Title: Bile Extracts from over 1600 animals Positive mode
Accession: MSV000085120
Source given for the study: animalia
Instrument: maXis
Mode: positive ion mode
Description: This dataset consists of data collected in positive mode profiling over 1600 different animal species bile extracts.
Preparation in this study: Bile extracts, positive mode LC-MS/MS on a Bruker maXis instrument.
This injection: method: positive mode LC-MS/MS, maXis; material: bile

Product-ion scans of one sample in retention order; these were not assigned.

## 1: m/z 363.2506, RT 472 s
mz Relative
137.1295 6
149.0208 100
149.0558 6
150.0196 11
184.0714 38
205.1015 4
206.1876 6
208.2039 18
220.1993 6
221.2127 5
318.2963 11
361.1489 4
361.3072 5

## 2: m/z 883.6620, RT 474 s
mz Relative
149.1238 10
199.1444 11
253.1899 33
255.2090 59
256.2095 11
271.2018 59
273.2168 14
283.2405 22
363.3013 92
364.2996 33
381.3120 100
382.3201 31
395.2924 98
396.2902 32
397.2836 13
397.3110 18
399.3257 16
411.2650 10
413.3038 81
414.3019 22
431.3127 28
627.5375 10

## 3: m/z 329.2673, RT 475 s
mz Relative
124.9798 4
124.9961 9
133.0924 2
142.9810 2
184.0698 100
185.0755 8
186.0751 3
228.2274 7
250.2498 16
264.1969 2
264.2658 44
265.2674 10
327.0773 6
327.2579 3

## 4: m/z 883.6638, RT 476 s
mz Relative
159.1144 11
184.0671 14
213.1616 10
253.1779 19
253.1993 26
254.1980 14
255.2078 39
271.2017 39
272.2095 10
283.2376 12
363.3014 72
364.3054 25
381.3156 100
382.3153 32
395.2889 78
396.2946 31
397.3081 20
413.2980 50
414.3020 23
431.3205 10
638.4579 13
697.5261 15

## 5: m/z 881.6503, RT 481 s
mz Relative
184.0719 5
201.1600 5
209.1500 8
213.1630 6
225.1606 5
253.1949 51
254.1958 13
255.2105 21
271.2026 17
313.2183 5
377.2767 6
379.2966 6
395.2910 100
396.2958 36
397.2522 5
397.3062 49
398.3131 13
399.3194 5
413.2985 25
414.3060 8
415.3162 8
827.6196 6

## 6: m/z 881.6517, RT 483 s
mz Relative
184.0706 15
195.1329 13
209.1526 14
213.1608 12
253.1651 15
253.1957 69
254.1982 20
255.2108 30
264.2670 12
271.2007 20
363.3039 19
381.3156 13
395.2960 100
396.2986 35
397.3080 71
398.3021 18
413.2999 38
414.3111 19
431.3234 12
515.4661 14
638.4521 17
697.5240 14

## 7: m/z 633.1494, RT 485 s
mz Relative
167.0476 1
184.0681 2
225.0546 2
227.0419 1
263.9379 1
264.0070 3
264.2729 1
285.0079 1
286.9864 1
300.0752 1
301.0556 2
303.0128 1
303.0582 1
355.0680 2
356.0730 1
357.0354 1
357.0665 1
358.0643 2
361.0222 1
630.5651 1
631.6212 2
633.1490 100

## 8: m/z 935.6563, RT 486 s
mz Relative
145.0773 21
149.1313 17
184.0706 52
201.1211 14
255.1993 15
274.0948 16
395.2731 18
397.3053 28
411.3205 19
432.3162 14
464.2787 100
465.1289 18
465.2807 52
485.3264 28
486.3224 20
486.3502 16
501.3453 18
613.3979 15
672.3948 17
697.5293 33
699.5574 14
933.6436 98

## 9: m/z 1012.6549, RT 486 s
mz Relative
184.0683 18
526.3032 10
542.2903 22
543.2945 14
544.2740 17
545.3262 9
560.3081 20
562.2671 18
562.3046 14
578.2989 10
578.3284 15
580.2595 9
580.3015 9
580.3339 18
638.4364 12
697.5140 15
807.5482 10
887.6420 100
888.5483 18
888.6244 35
889.6472 16
1010.5782 11

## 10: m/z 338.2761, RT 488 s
mz Relative
124.9946 8
184.0222 2
184.0699 100
185.0533 3
185.0775 5
228.2323 3
264.2651 67
265.2693 13

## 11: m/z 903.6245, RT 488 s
mz Relative
253.1921 3
264.2662 6
265.2678 3
305.9734 6
313.2680 4
314.2572 3
398.3189 3
453.2405 4
453.2925 18
454.2883 6
514.4636 4
515.4581 4
616.5969 3
638.4564 8
646.6589 3
697.4679 6
697.5338 9
698.5406 5
822.6340 4
901.5138 3
901.6146 5
903.6237 100

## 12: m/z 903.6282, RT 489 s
mz Relative
146.9781 4
184.0687 6
264.2654 12
282.2808 4
395.2871 3
399.2754 3
453.1995 3
453.2600 4
453.3010 10
454.2851 3
513.3215 3
513.3635 4
514.4493 6
515.4644 3
638.4536 6
639.4438 5
697.5302 11
698.5405 5
832.5419 3
900.6050 5
901.6188 10
903.6359 100

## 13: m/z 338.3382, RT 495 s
mz Relative
95.0810 5
97.0905 9
100.0706 7
107.0823 7
109.0956 7
111.1105 5
114.0857 7
121.0946 4
124.9942 20
125.0920 7
128.1044 5
135.1132 9
139.1073 5
149.1296 8
184.0698 100
185.0751 4
264.2184 4
264.2655 45
265.2698 9
321.3070 5
336.3195 4
338.3389 7

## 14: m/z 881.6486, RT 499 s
mz Relative
201.1599 7
213.1616 9
253.1936 25
254.1992 5
255.2071 79
256.2108 15
271.2039 23
272.2054 5
273.2188 7
283.2416 5
301.2489 5
379.2921 5
395.2914 47
396.2983 11
397.3067 100
398.3098 28
399.3149 6
413.3007 26
414.3087 5
431.3107 6
809.6031 6
827.6281 4

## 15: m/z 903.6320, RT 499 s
mz Relative
184.0694 5
264.2626 5
305.9795 3
313.2697 2
397.2993 2
398.3100 2
454.2909 4
474.3487 2
489.2550 3
489.3141 13
490.3150 3
492.3662 2
514.4332 3
528.4771 3
616.6098 2
638.4414 3
697.5245 6
699.5485 2
709.5436 2
823.6120 2
901.5770 3
903.6287 100

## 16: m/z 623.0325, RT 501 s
mz Relative
245.9301 13
266.9335 9
290.9226 8
329.9647 8
331.9513 24
351.9420 10
373.9568 8
393.9703 22
411.9817 8
413.9685 17
414.9690 10
415.9641 19
455.9537 11
455.9867 25
457.9920 9
475.9931 25
477.9901 42
478.9941 8
540.0061 100
541.0010 20
558.0168 31
623.0329 98

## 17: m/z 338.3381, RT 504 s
mz Relative
96.0786 5
100.0678 4
107.0738 4
111.0730 5
114.0855 3
124.9918 18
126.0923 3
128.1017 4
134.9948 4
137.1152 4
139.1107 3
149.1279 5
165.1527 6
184.0701 100
184.8851 5
185.0703 9
228.2345 3
250.2525 7
264.2669 57
265.2692 16
321.3019 4
338.3402 8

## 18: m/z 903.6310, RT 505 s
mz Relative
184.0715 3
244.9834 1
264.2655 5
305.9821 3
437.3006 7
438.2986 2
454.2724 2
475.3517 2
489.3181 2
490.3087 1
492.3608 2
514.4250 1
629.6009 1
630.6147 1
638.4542 3
653.4669 1
697.5368 3
698.5268 2
712.5598 2
767.5667 2
822.6472 3
903.6320 100

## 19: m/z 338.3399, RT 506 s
mz Relative
95.0793 4
98.9761 5
109.1008 5
111.1032 6
115.0853 4
124.1100 4
124.9936 17
125.9973 3
128.1296 4
134.9952 7
139.1037 6
163.1460 4
184.0255 11
184.0703 100
185.0721 7
198.1778 4
236.2296 6
247.2397 3
264.2691 40
265.2666 17
286.1466 5
321.3115 4

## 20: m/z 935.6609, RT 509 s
mz Relative
184.0748 1
283.0269 1
286.9886 2
397.3126 1
453.3295 1
464.2870 2
465.2699 1
467.2809 1
469.2656 1
469.3191 3
470.3294 1
489.3163 2
490.3258 3
504.4360 2
505.4483 1
697.5331 1
711.5546 1
932.6558 1
933.2114 1
933.6500 1
933.6998 1
935.6630 100

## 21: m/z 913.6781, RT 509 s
mz Relative
253.1940 17
255.2088 35
256.2108 14
257.2238 11
271.2037 34
272.2125 5
273.2237 5
283.2326 5
285.2587 7
379.2957 8
395.2907 45
396.2918 14
397.3046 13
411.3252 100
412.3293 30
413.3028 37
414.3086 11
429.3311 12
431.3192 12
823.6428 8
824.6368 8
841.6389 7

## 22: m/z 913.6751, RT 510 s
mz Relative
145.0820 7
253.1929 15
255.2057 37
256.2130 11
271.2051 37
272.2065 8
273.2142 7
283.2399 8
285.2601 6
379.2939 12
395.2913 40
396.2952 15
397.3031 13
411.3250 100
412.3264 23
413.2575 7
413.2994 32
414.3011 7
429.3125 8
431.3185 12
823.6065 6
834.6832 6

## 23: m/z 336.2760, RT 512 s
mz Relative
97.0879 4
100.0699 12
121.0916 6
123.1142 5
124.9936 8
135.1100 7
149.1214 7
163.1506 9
184.0294 10
184.0713 100
185.0808 8
191.1594 8
191.1833 4
209.1919 6
250.2265 5
250.2539 10
264.2645 75
265.2475 8
268.2235 4
303.2811 5
321.3009 10
334.3132 41

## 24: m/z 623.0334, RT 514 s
mz Relative
125.9887 8
248.9850 9
289.9265 7
290.9265 7
291.9399 7
329.9511 8
331.9543 19
351.9655 12
393.9679 23
413.9722 10
414.9794 9
415.9788 9
455.9645 30
455.9886 21
475.9886 30
477.9814 47
478.9851 10
540.0057 100
541.0185 15
558.0205 34
559.0139 8
623.0309 85

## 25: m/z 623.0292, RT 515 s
mz Relative
289.9356 6
290.9262 14
309.9409 6
331.9540 18
333.9534 7
351.9444 10
353.9768 13
393.9687 25
413.9784 17
415.9719 24
455.9842 31
456.9910 7
457.9788 9
475.9922 33
477.9919 26
478.9754 11
539.9178 13
540.0046 100
541.0146 16
558.0166 39
621.4151 7
623.0302 100

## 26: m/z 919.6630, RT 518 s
mz Relative
264.2646 1
265.2768 1
411.3208 1
469.3252 7
470.3363 1
473.3203 4
474.3219 1
782.5447 1
835.6375 1
836.6815 1
917.5582 1
917.6476 2
919.6628 100

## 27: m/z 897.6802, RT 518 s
mz Relative
155.1015 3
157.1176 5
201.1575 6
203.1742 5
209.1538 3
213.1601 10
215.1757 4
223.1675 9
231.1696 4
241.1940 5
253.1931 4
255.2086 17
256.2108 4
379.2971 14
380.2992 4
397.3067 30
398.3125 11
411.3226 100
412.3262 28
413.3332 6
415.3134 7
429.3290 5

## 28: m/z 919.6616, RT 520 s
mz Relative
146.9809 1
184.0644 1
255.1902 1
264.2271 1
264.2620 1
301.1482 1
412.3282 2
469.3226 7
470.2909 1
470.3337 3
472.3322 1
473.3249 6
528.4758 1
599.5007 1
697.5200 1
780.5317 1
782.5104 1
782.5495 1
783.5687 1
886.6526 1
917.6501 2
919.6636 100

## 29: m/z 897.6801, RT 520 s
mz Relative
157.1175 6
187.1413 4
201.1614 4
203.1768 5
209.1471 5
213.1649 13
223.1671 7
231.1719 6
241.1949 8
255.2097 16
256.2106 4
264.2708 4
379.2952 9
380.2993 4
397.2587 4
397.3075 37
398.3152 12
411.3228 100
412.3241 24
413.3205 6
415.3113 5
429.3369 7

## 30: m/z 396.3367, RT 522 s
mz Relative
134.0926 10
135.0966 2
184.0726 2
198.0951 3
199.1052 2
200.1166 3
212.1149 2
323.2549 2
394.2219 1
394.3433 67
396.3337 100

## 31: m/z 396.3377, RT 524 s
mz Relative
134.0874 8
157.0916 2
173.1158 2
184.0697 4
198.1029 4
199.1139 3
200.1106 3
210.1283 1
323.2843 2
355.2547 2
394.1827 3
394.2538 3
394.3457 39
396.3341 100

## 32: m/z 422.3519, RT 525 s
mz Relative
137.1298 4
158.9627 4
183.0954 5
192.1865 4
199.1206 4
200.1152 7
212.1145 15
226.1375 7
321.1558 4
322.3423 4
330.1166 4
364.3026 4
407.1738 5
419.2672 5
420.2681 5
420.3514 4
422.3505 100

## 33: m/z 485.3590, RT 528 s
mz Relative
95.0787 6
195.0753 5
203.1839 5
220.1714 8
226.9504 6
236.2421 6
429.3215 7
443.3341 7
445.3382 8
447.3591 9
482.3436 10
483.3377 8
483.3657 12
485.3624 100

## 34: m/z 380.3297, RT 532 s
mz Relative
121.0569 3
163.1465 6
168.0576 4
169.0853 7
173.0961 4
177.0288 4
183.0995 4
184.0686 5
187.1692 5
380.3305 100

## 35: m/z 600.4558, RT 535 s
mz Relative
129.9908 3
134.9985 7
158.9587 5
200.9529 7
226.9528 3
419.3378 3
532.3182 3
532.3685 10
532.4710 100
533.4024 3
533.4699 47
534.4595 7
554.4267 3
568.5668 3
582.4048 3
597.5222 3
597.5921 5
598.3948 3
598.4963 5
598.5421 3
598.5882 4

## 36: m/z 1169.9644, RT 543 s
mz Relative
97.1015 3
218.9093 3
270.9636 3
352.8907 3
405.1984 4
405.2348 6
405.3080 100
406.3126 37
407.3149 6
423.3178 34
424.3228 13
430.9133 4
446.2411 5
446.3368 8
447.3245 5
533.2633 2
697.4744 2
787.6640 3
788.5690 4
941.8702 3
1034.6486 3
1166.2914 2

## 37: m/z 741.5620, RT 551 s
mz Relative
161.1276 2
167.0559 2
184.0703 6
299.0554 2
349.2293 2
455.3234 3
485.1720 3
485.3205 100
486.3244 32
487.3264 5
672.5934 2
738.5570 3
739.5645 3
739.6085 3
741.5602 85

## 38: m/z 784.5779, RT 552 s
mz Relative
107.9621 3
135.0014 3
146.9414 3
146.9783 11
184.0130 3
184.0688 100
185.0684 13
186.0569 4
187.0287 5
405.2925 3
406.3085 3
454.2974 3
471.1887 2
489.3015 3
599.5119 3
781.1460 5
781.1951 7
781.6019 3
782.1962 5
782.5824 4
782.6273 3
784.5783 4

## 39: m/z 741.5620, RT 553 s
mz Relative
137.0879 3
184.0746 3
194.9942 4
239.0838 3
245.1530 3
263.1086 2
301.0570 2
333.2385 2
369.3536 3
483.3969 3
485.3228 100
486.2045 3
486.3051 31
487.3315 4
673.5270 3
739.6276 3
739.6732 3
741.5675 58

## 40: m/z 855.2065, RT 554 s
mz Relative
167.0495 1
223.0613 2
225.0557 1
285.0105 1
286.0023 1
299.0588 3
300.0591 1
301.0576 1
355.0099 1
355.0709 3
356.0646 2
357.0655 4
358.0675 1
359.0271 1
360.0067 1
361.0318 1
371.0999 1
373.0892 1
374.0797 1
429.0832 1
430.0780 1
855.2070 100

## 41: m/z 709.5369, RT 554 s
mz Relative
146.9798 3
317.2053 4
453.2109 8
453.2955 100
454.2023 2
454.2992 33
455.2955 8
528.4654 8
706.5970 2
707.1620 3
709.5386 20

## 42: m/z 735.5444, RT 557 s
mz Relative
134.9960 5
147.0668 2
184.0698 6
200.9437 3
225.1466 2
226.9470 10
270.9762 4
313.2653 3
333.0104 2
394.1338 2
451.2751 4
453.1238 3
453.2967 100
453.4934 3
454.2083 2
454.2978 25
455.3066 7
498.9969 2
691.5007 3
733.4399 2
733.5655 3
735.5457 19

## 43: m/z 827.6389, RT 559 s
mz Relative
158.9610 6
184.0712 6
217.9294 3
226.9527 16
242.8370 3
260.9788 4
294.9441 4
295.2158 3
352.9108 3
404.8849 3
518.2952 3
560.4826 3
824.5868 4
824.7059 3
825.5218 3
825.6354 3
825.7285 4
827.6434 100

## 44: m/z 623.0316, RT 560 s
mz Relative
158.9626 18
216.9245 25
226.9524 16
289.9460 20
311.2945 20
340.3607 18
350.9352 13
354.9304 15
358.3747 13
393.9733 12
413.9725 20
415.9637 29
455.9868 33
475.9760 20
477.9879 42
540.0052 100
541.0300 19
557.9481 12
558.0034 48
560.4958 18
620.4699 14
623.0296 65

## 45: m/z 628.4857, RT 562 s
mz Relative
134.9969 4
226.9456 6
342.2961 4
355.0739 5
474.3266 4
560.3607 6
560.5017 100
561.4981 37
562.4995 11
581.5808 4
625.3786 4
625.4618 7
626.4171 4
626.4844 6

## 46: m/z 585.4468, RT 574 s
mz Relative
134.9961 7
158.9606 7
176.0851 3
216.9122 3
226.8888 3
226.9343 3
244.9841 4
261.0339 3
290.2101 3
324.2132 3
486.3556 3
501.3751 3
529.3879 9
530.3817 6
566.4760 3
582.4327 3
582.5246 3
582.6038 5
583.5099 4
585.4496 100

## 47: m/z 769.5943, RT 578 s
mz Relative
105.0652 4
134.9920 4
156.9051 4
158.9479 4
184.0643 7
200.9391 8
226.9522 31
270.9773 5
294.9257 4
364.3567 4
368.9195 4
485.3195 100
486.2379 8
486.2721 9
486.3228 39
487.3087 5
543.3435 4
569.0098 4
584.5336 5
702.6661 7
709.5475 4
769.5917 66

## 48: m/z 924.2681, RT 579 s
mz Relative
167.0520 15
223.0615 26
224.0562 8
239.0897 12
285.0094 21
299.0613 51
300.0563 27
301.0567 15
340.9810 8
355.0673 100
356.0700 30
357.0752 23
359.0253 43
361.0201 22
362.0210 13
371.0984 31
372.1096 10
373.0784 22
374.0821 13
415.0233 12
429.0717 20
430.0889 9

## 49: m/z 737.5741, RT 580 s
mz Relative
134.9986 10
158.9591 6
200.9393 4
226.9423 8
270.9764 7
436.2809 3
451.2463 3
453.2950 100
454.1676 7
454.2975 31
455.2738 3
455.3100 6
456.3067 3
503.3195 4
533.4421 3
716.6693 3
734.5461 3
734.6533 3
735.5571 6
735.6551 3
735.6956 3
737.5756 19

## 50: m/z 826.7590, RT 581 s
mz Relative
200.9419 6
216.9227 16
218.9118 6
226.9482 32
294.9121 6
294.9427 7
352.9037 6
362.9090 7
413.2965 6
567.4283 6
755.4791 5
822.6472 6
823.7462 6
824.6061 7
824.6629 6
824.7607 7
826.7524 100

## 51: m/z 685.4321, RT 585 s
mz Relative
685.4319 100

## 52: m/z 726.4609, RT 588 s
mz Relative
685.4337 100
686.4409 46
687.4415 10
726.4622 2

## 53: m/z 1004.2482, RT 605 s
mz Relative
134.9943 3
164.8947 3
164.9164 12
167.0477 4
226.9484 5
286.0117 3
294.9453 3
355.0657 6
356.0713 5
357.0715 7
358.0564 3
359.0278 5
360.0303 4
371.0876 4
373.1052 4
429.1070 3
430.0877 5
446.1144 4
936.5986 5
937.5559 3
938.5977 4
1004.2419 100

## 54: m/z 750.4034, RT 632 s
mz Relative
134.9974 8
158.9619 11
198.9669 8
226.9478 5
264.2675 15
270.9544 8
270.9764 12
312.2867 9
469.3252 11
616.5689 9
679.6074 6
709.1630 6
709.2708 15
709.3865 100
710.3176 13
710.3907 39
711.3787 51
712.3192 8
712.3693 17
713.3738 8
747.6107 7
747.7104 6

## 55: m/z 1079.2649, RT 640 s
mz Relative
158.9573 8
223.0744 4
226.9526 44
269.9901 5
270.9628 7
355.0445 5
359.9937 4
447.1258 5
448.1184 4
465.2344 4
600.8142 4
1077.0337 5
1077.1373 13
1077.2638 100
1079.2611 72

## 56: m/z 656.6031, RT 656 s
mz Relative
135.0013 6
158.9396 6
178.0497 5
268.9496 9
299.1036 5
385.1907 5
450.9976 8
612.5755 5
656.5954 100

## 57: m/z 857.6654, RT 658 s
mz Relative
158.9621 11
184.9731 5
226.9519 10
243.9387 6
315.0016 8
489.3229 33
490.2855 4
490.3234 10
656.6076 5
853.7762 4
854.7464 5
857.6645 100

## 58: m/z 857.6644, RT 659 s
mz Relative
134.9960 4
158.9638 6
226.9364 6
270.9709 2
294.9286 2
310.9362 2
471.3134 4
489.1665 2
489.2185 4
489.3186 32
490.3177 8
491.3175 3
654.8844 2
656.5735 4
855.4399 2
857.6600 100

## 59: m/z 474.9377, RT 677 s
mz Relative
134.9991 100
158.9233 7
270.9713 9
345.2973 5
472.4863 9
473.2888 6
473.3540 5

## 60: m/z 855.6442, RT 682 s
mz Relative
175.0354 7
226.9467 7
270.9755 8
311.0013 6
315.0020 8
487.2939 42
488.2663 12
488.3138 20
489.3175 5
670.6546 6
851.8093 7
855.6517 100

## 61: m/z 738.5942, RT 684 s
mz Relative
134.9861 7
158.9609 14
217.1963 8
226.9523 8
328.2653 5
411.3321 6
670.4658 6
670.6010 100
671.6224 55
672.6146 23
673.5953 5
674.6297 5
736.6200 7

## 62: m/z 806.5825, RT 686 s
mz Relative
109.0957 5
208.2006 11
226.9475 11
652.6186 5
670.4532 5
670.5021 13
670.6094 100
670.8221 5
671.5920 35
672.6028 10

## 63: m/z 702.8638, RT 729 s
mz Relative
158.9588 29
194.9977 3
216.9145 3
226.8561 3
226.9477 100
227.9501 3
294.9385 11
335.0031 3
362.9194 8
640.4828 5
